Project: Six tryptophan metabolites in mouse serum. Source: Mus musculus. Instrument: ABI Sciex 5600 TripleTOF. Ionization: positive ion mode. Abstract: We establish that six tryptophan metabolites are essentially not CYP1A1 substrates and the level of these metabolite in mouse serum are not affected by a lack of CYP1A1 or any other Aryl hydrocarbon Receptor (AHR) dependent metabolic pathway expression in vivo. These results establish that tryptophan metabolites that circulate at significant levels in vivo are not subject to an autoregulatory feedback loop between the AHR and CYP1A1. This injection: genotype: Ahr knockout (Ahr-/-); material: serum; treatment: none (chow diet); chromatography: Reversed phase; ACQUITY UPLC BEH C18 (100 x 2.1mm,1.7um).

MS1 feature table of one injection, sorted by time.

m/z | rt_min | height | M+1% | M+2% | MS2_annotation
110.0082 | 0.91 | 3.9e3 | - | - |
226.9511 | 0.99 | 3.1e4 | - | - |
158.9636 | 0.99 | 8.1e3 | - | - |
80.9471 | 1.04 | 2.4e3 | - | - |
203.0523 | 1.08 | 1.7e5 | - | - |
383.1160 | 1.08 | 8.0e4 | - | - |
205.0560 | 1.08 | 2.9e3 | - | - |
140.0675 | 1.08 | 2.2e3 | - | - |
175.1177 | 1.08 | 1.9e3 | - | - |
132.0765 | 1.12 | 1.8e4 | - | - |
257.1466 | 1.12 | 5.8e3 | - | - |
276.1203 | 1.12 | 3.5e3 | - | - |
97.0279 | 1.12 | 1.7e3 | - | - |
85.0279 | 1.12 | 1.5e3 | - | - |
427.0954 | 1.17 | 5.3e3 | - | - |
116.0700 | 1.17 | 4.1e3 | - | - |
70.0651 | 1.17 | 1.4e3 | - | - |
178.9924 | 1.30 | 2.0e3 | - | - |
157.0103 | 1.30 | 1.5e3 | - | - |
274.1038 | 1.34 | 1.6e3 | - | - |
361.1730 | 1.38 | 1.9e3 | - | - |
118.0860 | 1.43 | 2.5e4 | 6 | - |
217.0685 | 1.43 | 1.9e4 | - | - |
72.0804 | 1.43 | 1.1e4 | - | - |
63.9974 | 1.43 | 9.1e3 | - | - |
61.0103 | 1.43 | 1.4e3 | - | - |
79.0207 | 1.47 | 3.9e4 | - | - |
169.0354 | 1.47 | 5.7e3 | - | - |
215.0166 | 1.56 | 1.7e4 | - | - |
290.1352 | 1.60 | 2.9e4 | - | - |
130.0493 | 1.60 | 7.4e3 | - | - |
666.0668 | 1.60 | 4.6e3 | - | - |
344.1347 | 1.64 | 2.1e4 | - | - |
123.0434 | 1.64 | 1.2e4 | - | - |
267.0594 | 1.64 | 3.6e3 | - | - |
229.1546 | 1.64 | 2.0e3 | - | - |
248.1496 | 1.69 | 1.5e4 | - | - |
203.0526 | 1.73 | 2.1e3 | - | - |
231.0836 | 1.86 | 1.5e3 | - | - |
251.0641 | 1.90 | 4.4e3 | 12 | - |
322.1075 | 1.90 | 1.4e3 | - | - |
291.0705 | 1.99 | 1.8e3 | 15 | - |
137.0453 | 1.99 | 1.5e3 | 11 | - |
132.1016 | 2.07 | 2.0e4 | 7 | - |
86.0960 | 2.07 | 1.1e4 | 6 | - |
262.0139 | 2.07 | 3.9e3 | - | - |
366.0615 | 2.07 | 2.9e3 | - | - |
263.0205 | 2.07 | 2.6e3 | 16 | 18 |
367.0692 | 2.07 | 2.3e3 | - | - |
218.9946 | 2.07 | 2.0e3 | - | - |
127.0360 | 2.07 | 1.8e3 | - | - |
386.1126 | 2.12 | 1.6e3 | 19 | - |
175.0479 | 2.16 | 1.5e3 | - | - |
153.0655 | 2.20 | 2.6e3 | - | - |
128.0695 | 2.29 | 1.6e3 | - | - |
132.1015 | 2.33 | 3.0e4 | 9 | 1 | C6H14NO2+
86.0961 | 2.33 | 1.1e4 | 6 | - |
155.0812 | 2.33 | 2.1e3 | 11 | - |
160.0755 | 2.42 | 1.8e4 | 14 | - |
177.1018 | 2.42 | 2.4e3 | - | - |
218.1386 | 2.64 | 2.9e4 | - | - |
294.1552 | 2.68 | 2.9e4 | 15 | 3 |
276.1447 | 2.68 | 1.6e4 | 16 | - |
316.1373 | 2.68 | 3.3e3 | - | - |
173.0778 | 2.76 | 3.1e3 | - | - |
245.1499 | 2.81 | 1.6e3 | - | - |
243.0854 | 2.85 | 1.5e3 | - | - |
311.1244 | 2.94 | 2.2e4 | - | - |
166.0864 | 3.02 | 1.0e5 | 12 | - |
120.0805 | 3.02 | 8.8e4 | 11 | - |
149.0598 | 3.02 | 2.5e3 | - | - |
107.0487 | 3.02 | 1.4e3 | - | - |
328.1402 | 3.20 | 6.8e3 | 18 | 4 |
310.1284 | 3.20 | 2.9e3 | 22 | - |
87.0805 | 3.28 | 2.4e3 | - | - |
220.1186 | 3.50 | 9.3e3 | - | - |
231.0841 | 3.50 | 1.6e3 | - | - |
217.1053 | 3.54 | 1.2e4 | - | - |
232.1545 | 3.67 | 5.2e4 | 17 | 2 |
221.0919 | 3.67 | 1.6e3 | - | - |
367.1503 | 3.71 | 1.3e4 | - | - |
188.0702 | 3.80 | 1.2e5 | - | - |
205.0972 | 3.80 | 1.0e5 | - | - |
146.0597 | 3.80 | 5.5e3 | - | - |
227.0795 | 3.80 | 5.2e3 | - | - |
261.1317 | 4.19 | 1.1e4 | - | - |
275.1106 | 4.19 | 3.1e3 | - | - |
284.2070 | 4.19 | 2.7e3 | - | - |
169.0860 | 4.36 | 5.8e3 | 11 | - |
151.0749 | 4.36 | 3.8e3 | - | - |
123.0800 | 4.36 | 3.1e3 | - | - |
195.0630 | 4.45 | 3.6e3 | - | - |
213.0731 | 4.53 | 2.6e3 | - | - |
305.1578 | 4.75 | 8.1e3 | - | - |
246.1698 | 4.92 | 8.3e3 | 14 | - |
275.1465 | 4.97 | 6.9e3 | - | - |
289.1254 | 5.01 | 1.6e3 | - | - |
349.1844 | 5.22 | 4.4e3 | - | - |
245.1361 | 5.27 | 1.9e3 | 13 | - |
209.0787 | 5.31 | 1.7e3 | - | - |
